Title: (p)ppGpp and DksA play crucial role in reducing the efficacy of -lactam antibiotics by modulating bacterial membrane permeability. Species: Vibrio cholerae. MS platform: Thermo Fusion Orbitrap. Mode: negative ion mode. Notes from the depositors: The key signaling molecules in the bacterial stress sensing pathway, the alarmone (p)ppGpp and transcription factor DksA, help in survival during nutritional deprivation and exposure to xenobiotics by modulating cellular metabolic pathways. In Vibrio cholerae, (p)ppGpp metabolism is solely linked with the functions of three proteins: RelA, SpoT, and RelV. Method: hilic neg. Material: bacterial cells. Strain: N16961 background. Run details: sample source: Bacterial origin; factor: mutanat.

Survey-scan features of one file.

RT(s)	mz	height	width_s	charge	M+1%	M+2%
1197	108.0212	6.6e3	43	-	-	-
1197	372.7943	6.3e3	92	-	-	-
1199	368.8358	3.0e4	696	-	-	-
1199	370.8334	1.7e4	682	-	-	-
1199	298.8806	6.6e3	50	-	-	-
1201	110.8988	5.7e4	41	-	-	-
1201	236.9186	1.9e4	90	-	-	-
1202	490.7741	8.3e3	51	-	-	-
1202	352.8678	5.4e3	115	-	-	-
1202	484.8419	4.8e3	14	-	-	-
1204	410.7686	8.5e3	74	-	-	-
1204	306.8535	5.0e3	196	-	-	-
1206	116.9723	5.3e4	25	-	-	-
1206	94.9804	1.9e4	147	-	-	-
1208	262.8456	1.1e4	156	-	-	-
1208	542.7429	8.6e3	82	-	-	-
1208	522.7794	6.7e3	80	-	-	-
1208	508.7456	6.7e3	92	-	-	-
1208	470.7899	5.3e3	74	-	-	-
1209	158.9700	5.8e4	74	-	-	-
1209	270.8588	4.4e4	135	-	-	-
1209	334.8384	2.1e4	78	-	-	-
1209	426.8007	7.2e3	60	-	-	-
1209	524.7717	6.6e3	87	-	-	-
1209	604.7254	6.3e3	60	-	-	-
1209	460.7972	5.7e3	135	-	-	-
1209	434.7948	4.7e3	62	-	-	-
1211	98.9667	5.3e4	73	-	-	-
1211	252.8926	3.5e4	87	-	-	-
1211	160.9493	2.4e4	97	-	-	-
1211	402.7559	1.3e4	78	-	-	-
1211	372.8126	1.2e4	66	-	-	-
1211	318.8644	1.1e4	85	-	-	-
1211	254.8907	8.6e3	82	-	-	-
1211	442.8258	5.9e3	115	-	-	-
1211	508.7275	5.6e3	51	-	-	-
1211	238.9108	5.1e3	46	-	-	-
1213	134.8945	6.1e4	35	-	-	-
1213	212.8741	2.0e4	90	-	-	-
1213	330.8147	1.5e4	119	-	-	-
1213	432.8154	1.1e4	58	-	-	-
1213	256.8821	1.0e4	89	-	-	-
1213	354.8412	6.4e3	82	-	-	-
1213	588.7514	6.0e3	99	-	-	-
1215	326.8252	2.2e4	97	-	-	-
1215	408.8284	1.0e4	97	-	-	-
1215	135.8946	9.2e3	94	-	-	-
1215	264.8428	8.3e3	193	-	-	-
1215	506.8054	7.3e3	97	-	-	-
1215	544.7224	6.3e3	73	-	-	-
1216	360.3121	4.9e4	9	1	28	-
1216	310.8513	1.7e4	92	-	-	-
1216	498.7350	6.8e3	71	-	-	-
1216	622.7500	5.7e3	97	-	-	-
1216	444.8233	4.9e3	64	-	-	-
1218	408.7710	1.5e4	73	-	-	-
1220	136.8916	2.1e4	129	-	-	-
1220	116.9594	1.7e4	90	-	-	-
1220	230.8453	1.4e4	92	-	-	-
1220	298.8617	5.4e3	71	-	-	-
1220	514.8186	4.9e3	69	-	-	-
1220	160.9681	4.6e3	90	-	-	-
1222	272.8562	2.0e4	122	-	-	-
1222	212.9573	9.3e3	87	-	-	-
1222	506.7480	8.6e3	73	-	-	-
1222	530.7926	6.6e3	74	-	-	-
1222	476.6879	6.3e3	39	-	-	-
1222	582.6784	5.5e3	80	-	-	-
1222	274.8541	4.8e3	73	-	-	-
1224	370.8150	2.1e4	73	-	-	-
1224	238.8594	1.1e4	74	-	-	-
1224	288.8041	8.8e3	105	-	-	-
1224	396.8388	8.2e3	53	-	-	-
1224	336.8365	6.8e3	67	-	-	-
1225	310.7939	1.9e4	83	-	-	-
1225	428.7916	9.9e3	97	-	-	-
1225	274.8356	8.5e3	113	-	-	-
1225	468.7923	7.9e3	74	-	-	-
1225	346.8459	7.6e3	39	-	-	-
1225	136.9414	5.7e3	115	-	-	-
1225	568.7669	4.7e3	14	-	-	-
1227	446.7452	7.2e3	97	-	-	-
1227	566.7044	6.9e3	71	-	-	-
1229	236.8613	4.3e4	85	-	-	-
1229	228.8481	3.2e4	97	-	-	-
1229	159.9652	2.1e4	112	-	-	-
1229	220.8873	1.4e4	83	-	-	-
1229	142.9960	1.0e4	80	-	-	-
1229	516.7010	7.5e3	105	-	-	-
1229	306.8534	5.4e3	50	-	-	-
1231	328.8174	1.7e4	117	-	-	-
1231	424.8023	1.2e4	82	-	-	-
1231	328.8228	1.2e4	97	-	-	-
1231	312.8488	8.7e3	87	-	-	-
1231	426.7939	8.7e3	92	-	-	-
1231	526.7690	8.6e3	66	-	-	-
1231	542.7251	5.5e3	90	-	-	-
1231	600.7023	5.1e3	32	-	-	-
1232	362.8201	8.8e3	317	-	-	-
1232	446.7634	8.0e3	74	-	-	-
1232	108.0215	7.3e3	57	-	-	-
1232	326.1109	6.1e3	235	-	-	-
1234	272.8381	2.1e4	99	-	-	-
1234	442.7685	1.7e4	113	-	-	-
1234	484.7584	6.7e3	44	-	-	-
1234	492.7718	6.2e3	71	-	-	-
1234	466.7296	5.9e3	90	-	-	-
1234	558.6907	4.9e3	37	-	-	-
1236	134.9444	7.4e3	113	-	-	-
1236	134.8660	5.2e3	34	-	-	-
1238	344.7913	2.5e4	131	-	-	-
1238	294.8200	9.4e3	83	-	-	-
1238	482.7036	8.0e3	90	-	-	-
1238	444.7477	5.6e3	113	-	-	-
1240	444.7659	1.4e4	113	-	-	-
1240	136.9225	1.3e4	122	-	-	-
1240	378.7110	9.1e3	74	-	-	-
1240	436.7526	8.6e3	103	-	-	-
1240	386.7815	8.4e3	67	-	-	-
1241	502.7243	8.1e3	112	-	-	-
1241	214.8713	5.8e3	99	-	-	-
1241	243.0063	5.7e3	96	-	-	-
1243	232.8374	1.3e4	110	-	-	-
1243	400.7578	1.1e4	113	-	-	-
1243	384.7839	8.6e3	113	-	-	-
1243	306.7755	5.6e3	78	-	-	-
1243	296.8175	5.1e3	30	-	-	-
1243	133.9496	5.0e3	76	-	-	-
1243	102.0640	4.6e3	44	-	-	-
1245	116.9723	5.0e4	41	-	-	-
1245	484.7011	8.6e3	53	-	-	-
1245	360.7395	6.2e3	51	-	-	-
1245	580.6807	6.0e3	76	-	-	-
1245	520.6777	6.0e3	73	-	-	-
1245	200.1738	5.4e3	21	-	-	-
1245	564.7068	5.3e3	74	-	-	-
1245	458.6591	5.0e3	27	-	-	-
1245	442.6851	5.0e3	28	-	-	-
1245	582.7351	4.9e3	39	-	-	-
1245	452.6438	4.7e3	11	-	-	-
1247	134.8945	5.3e4	37	-	-	-
1247	386.7239	6.6e3	83	-	-	-
1247	311.2958	5.4e3	48	-	-	-
1247	163.0399	5.2e3	19	-	-	-
1247	368.7526	4.9e3	32	-	-	-
1247	444.6823	4.8e3	35	-	-	-
1248	346.7706	1.1e4	78	-	-	-
1248	286.8069	1.0e4	110	-	-	-
1248	250.8091	9.3e3	92	-	-	-
1248	384.7266	8.1e3	30	-	-	-
1248	406.7446	6.2e3	103	-	-	-
1248	500.7289	4.8e3	64	-	-	-
1250	98.9667	5.6e4	97	-	-	-
1250	161.9445	1.7e4	117	-	-	-
1250	348.7679	1.0e4	94	-	-	-
1250	312.7915	9.9e3	76	-	-	-
1250	518.6982	9.2e3	55	-	-	-
1250	336.8177	7.1e3	69	-	-	-
1250	482.7609	6.6e3	82	-	-	-
1250	558.6335	5.6e3	83	-	-	-
1252	346.7887	2.4e4	108	-	-	-
1252	418.7814	7.0e3	85	-	-	-
1252	542.6596	6.5e3	74	-	-	-
1252	118.9181	6.5e3	126	-	-	-
1252	578.6545	5.5e3	27	-	-	-
1252	99.0086	4.9e3	16	-	-	-
1254	370.7499	5.0e3	18	-	-	-
1254	462.6539	4.8e3	27	-	-	-
1255	230.8403	2.0e4	124	-	-	-
1257	90.9357	2.0e4	108	-	-	-
1257	302.7808	1.7e4	101	-	-	-
1257	460.7141	6.5e3	105	-	-	-
1257	238.9942	5.5e3	67	-	-	-
1257	380.7087	4.9e3	35	-	-	-
1257	476.6885	4.7e3	19	-	-	-
1259	246.8143	4.2e4	105	-	-	-
1259	320.7469	2.7e4	113	-	-	-
1259	534.6462	7.4e3	67	-	-	-
1259	108.0214	5.4e3	12	-	-	-
1259	556.6936	4.7e3	20	-	-	-
1261	111.0198	3.9e4	14	-	-	-
1261	376.7133	8.0e3	76	-	-	-
1261	468.7270	7.2e3	96	-	-	-
1261	552.6131	7.1e3	113	-	-	-
1261	434.7553	6.5e3	89	-	-	-
1261	436.6693	5.6e3	58	-	-	-
1261	520.6958	5.5e3	110	-	-	-
1261	594.6285	4.9e3	55	-	-	-
1261	498.6306	4.8e3	53	-	-	-
1263	304.7782	1.7e4	87	-	-	-
1263	117.9547	9.6e3	124	-	-	-
1263	458.7165	6.2e3	80	-	-	-
1263	213.1860	5.9e3	158	-	-	-
1264	422.7187	1.0e4	78	-	-	-
1264	308.7675	7.6e3	53	-	-	-
1264	504.7220	5.4e3	34	-	-	-
1264	136.0403	4.7e3	12	-	-	-
1266	248.8114	3.1e4	108	-	-	-
1266	420.7213	1.6e4	97	-	-	-
1266	474.6905	6.3e3	64	-	-	-
1266	592.6310	5.6e3	92	-	-	-
1268	134.8945	5.0e4	51	-	-	-
1268	404.7470	1.0e4	106	-	-	-
1268	92.9327	7.2e3	112	-	-	-
1268	420.7787	6.1e3	135	-	-	-
1268	398.7314	5.5e3	99	-	-	-
1268	498.6489	5.4e3	23	-	-	-
1268	574.6625	4.7e3	21	-	-	-
1270	134.9255	4.0e4	128	-	-	-
1270	324.7415	1.5e4	94	-	-	-
1270	306.7702	1.4e4	110	-	-	-
1270	108.0214	7.1e3	12	-	-	-
1270	414.8505	4.9e3	14	-	-	-
1271	127.0011	3.5e4	128	-	-	-
1271	304.7729	1.4e4	106	-	-	-
1271	348.7863	7.5e3	138	-	-	-
1271	382.7001	6.7e3	80	-	-	-
1271	394.7368	5.9e3	124	-	-	-
1271	690.5252	5.7e3	19	-	-	-
1271	113.0606	5.4e3	82	-	-	-
1271	536.6427	4.7e3	14	-	-	-
1273	568.5865	7.1e3	96	-	-	-
1273	466.5913	5.5e3	18	-	-	-
1273	178.8428	5.3e3	21	-	-	-
1273	219.1755	4.9e3	16	-	-	-
1275	322.7441	3.0e4	117	-	-	-
1275	362.7368	6.1e3	69	-	-	-
1275	434.6719	5.1e3	71	-	-	-
1279	410.7108	7.5e3	122	-	-	-
1279	518.6152	5.4e3	14	-	-	-
1280	398.6741	1.2e4	89	-	-	-
1280	169.8771	7.8e3	66	-	-	-
1280	402.7495	7.7e3	55	-	-	-
1280	158.1266	6.0e3	87	-	-	-
1280	630.5222	4.7e3	25	-	-	-
1282	111.0198	3.8e4	50	-	-	-
1282	280.8876	9.0e3	73	-	-	-
1282	460.6565	6.3e3	76	-	-	-
1282	134.9444	4.8e3	9	-	-	-
1284	668.4778	5.5e3	69	-	-	-
1284	450.6460	5.4e3	55	-	-	-
1286	346.8460	5.7e3	28	-	-	-
1286	476.6837	5.0e3	23	-	-	-
1289	492.6566	7.9e3	74	-	-	-
1289	496.6333	6.3e3	96	-	-	-
1289	400.6715	5.6e3	99	-	-	-
1289	534.5892	5.0e3	44	-	-	-
1291	238.8011	2.4e4	112	-	-	-
1291	418.7240	1.6e4	92	-	-	-
1291	494.6538	1.1e4	103	-	-	-
1291	380.7026	9.3e3	96	-	-	-
1291	554.6101	7.9e3	85	-	-	-
1291	480.6771	7.2e3	112	-	-	-
1291	566.5894	5.6e3	44	-	-	-
1293	444.6250	5.7e3	12	-	-	-
1293	572.5815	5.2e3	82	-	-	-
1294	127.0011	5.3e4	16	-	-	-
1294	544.5420	1.1e4	105	-	-	-
1294	548.5368	7.4e3	85	-	-	-
1294	154.9473	6.6e3	20	-	-	-
1294	344.9312	5.0e3	62	-	-	-
1294	376.6843	4.8e3	58	-	-	-
1296	496.6512	8.7e3	62	-	-	-
1296	74.9617	7.3e3	167	-	-	-
1296	340.7729	5.5e3	96	-	-	-
1296	472.6638	4.9e3	21	-	-	-
1296	159.1025	4.9e3	44	-	-	-
1298	470.6093	1.6e4	101	-	-	-
1298	394.6795	1.3e4	87	-	-	-
1298	470.6667	5.8e3	82	-	-	-
1298	666.4808	5.4e3	50	-	-	-
1298	510.6017	5.1e3	30	-	-	-
1300	414.7055	7.8e3	112	-	-	-
1300	392.6586	7.0e3	94	-	-	-
1300	450.6169	5.9e3	59	-	-	-
1300	544.5995	5.3e3	43	-	-	-
1300	262.9762	5.2e3	16	-	-	-
1300	312.7914	4.8e3	12	-	-	-
1300	123.0562	4.7e3	59	-	-	-
1302	378.7052	8.1e3	35	-	-	-
1302	194.9059	5.2e3	34	-	-	-
1302	328.9006	4.9e3	101	-	-	-
1302	140.0238	4.8e3	20	-	-	-
1303	127.0011	4.6e4	9	-	-	-
1303	628.5247	5.5e3	20	-	-	-
1305	472.6067	1.6e4	78	-	-	-
1305	630.5220	5.9e3	34	-	-	-
1307	466.5915	6.2e3	25	-	-	-
1307	458.6299	5.1e3	51	-	-	-
1309	396.6767	1.7e4	105	-	-	-
1309	193.8156	5.7e3	44	-	-	-
1309	459.0425	4.7e3	55	-	-	-
1310	622.4693	6.3e3	80	-	-	-
1312	478.6797	8.4e3	112	-	-	-
1312	444.6251	6.0e3	46	-	-	-
1312	102.0640	5.8e3	55	-	-	-
1312	452.6377	5.4e3	25	-	-	-
1312	736.3918	5.0e3	37	-	-	-
1314	128.9594	3.7e4	32	-	-	-
1314	456.6324	9.7e3	89	-	-	-
1314	828.2937	6.0e3	32	-	-	-
1316	606.4955	7.3e3	94	-	-	-
1318	682.4254	6.9e3	43	-	-	-
1318	178.8426	4.8e3	43	-	-	-
1319	195.8108	6.0e4	71	-	-	-
1319	199.8050	3.7e4	69	-	-	-
1319	201.8021	1.2e4	67	-	-	-
1319	296.9189	5.4e3	73	-	-	-
1321	538.5258	9.9e3	48	-	-	-
1321	154.9472	5.3e3	28	-	-	-
1323	164.0208	4.7e3	21	-	-	-
1326	354.8202	6.7e3	87	-	-	-
1326	588.5251	5.3e3	55	-	-	-
1328	532.5626	6.1e3	73	-	-	-
1328	101.9807	5.7e3	108	-	-	-
1328	206.1632	4.9e3	82	-	-	-
1330	209.8536	4.9e3	18	-	-	-
1330	430.6483	4.7e3	16	-	-	-
1332	187.0976	5.0e3	32	-	-	-
1333	285.2712	5.1e3	28	-	-	-
1335	108.0215	8.9e3	60	-	-	-
1337	570.5838	7.0e3	131	-	-	-
1339	113.0242	5.8e3	37	-	-	-
1339	258.8587	5.2e3	25	-	-	-
1341	442.7686	4.9e3	14	-	-	-
1342	326.1109	5.3e3	46	-	-	-
1346	185.0819	5.3e3	23	-	-	-
1348	131.0712	5.8e3	37	-	-	-
1353	242.2208	5.4e3	16	-	-	-
1355	459.0425	5.3e3	28	-	-	-
1357	135.9208	5.8e4	7	-	-	-
1357	364.7732	5.9e3	18	-	-	-
1357	674.4390	5.5e3	27	-	-	-
1357	470.6668	5.2e3	11	-	-	-
1358	768.3371	5.0e3	35	-	-	-
1362	538.5247	1.0e4	44	-	-	-
1369	129.0919	3.0e4	200	-	-	-
1369	388.8177	4.9e3	19	-	-	-
1376	160.8419	4.3e4	71	-	-	-
